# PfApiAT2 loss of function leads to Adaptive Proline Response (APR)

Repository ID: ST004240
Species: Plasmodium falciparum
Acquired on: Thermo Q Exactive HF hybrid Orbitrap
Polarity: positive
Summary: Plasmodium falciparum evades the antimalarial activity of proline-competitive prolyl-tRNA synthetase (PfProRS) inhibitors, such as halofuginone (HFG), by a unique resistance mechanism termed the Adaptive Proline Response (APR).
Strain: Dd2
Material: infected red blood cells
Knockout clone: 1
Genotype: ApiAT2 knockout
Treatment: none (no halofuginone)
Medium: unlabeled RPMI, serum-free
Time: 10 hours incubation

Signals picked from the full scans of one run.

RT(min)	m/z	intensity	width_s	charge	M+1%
11.23	184.089	4.0e5	5	-	-
11.24	184.065	2.4e6	8	-	-
11.24	184.084	9.1e5	15	-	-
11.24	146.159	4.8e5	5	-	-
11.24	125.000	6.5e5	14	-	-
11.24	268.025	3.9e5	16	-	-
11.26	203.047	4.4e5	9	-	-
11.26	222.029	1.0e6	15	-	-
11.26	298.187	3.1e5	8	-	-
11.27	104.107	2.4e6	3	-	-
11.27	286.036	3.5e5	9	-	-
11.28	216.096	2.7e5	7	-	-
11.28	283.997	3.3e5	7	-	-
11.29	118.086	1.5e6	10	-	-
11.29	184.985	1.1e6	2	-	-
11.29	181.988	9.4e5	2	-	-
11.29	159.969	7.5e5	3	-	-
11.29	158.972	6.2e5	2	-	-
11.29	186.213	4.9e5	5	-	-
11.29	86.096	4.0e5	2	-	-
11.29	240.057	3.5e5	1	-	-
11.29	145.954	2.9e5	2	-	-
11.29	283.001	2.8e5	3	-	-
11.30	140.961	2.1e6	2	-	-
11.30	141.958	2.0e6	3	-	-
11.30	182.985	1.2e6	3	-	-
11.30	144.982	9.4e5	4	-	-
11.30	143.959	7.5e5	2	-	-
11.30	238.061	6.2e5	1	-	-
11.30	186.981	4.6e5	3	-	-
11.30	161.969	4.6e5	2	-	-
11.30	248.090	4.4e5	1	-	-
11.30	146.160	3.6e5	2	-	-
11.30	140.996	3.4e5	2	-	-
11.31	72.081	1.7e6	5	-	-
11.31	214.079	3.8e5	5	-	-
11.33	146.159	5.0e5	7	-	-
11.33	186.214	4.6e5	5	-	-
11.34	215.088	2.9e5	2	-	-
11.34	214.099	4.0e5	2	-	-
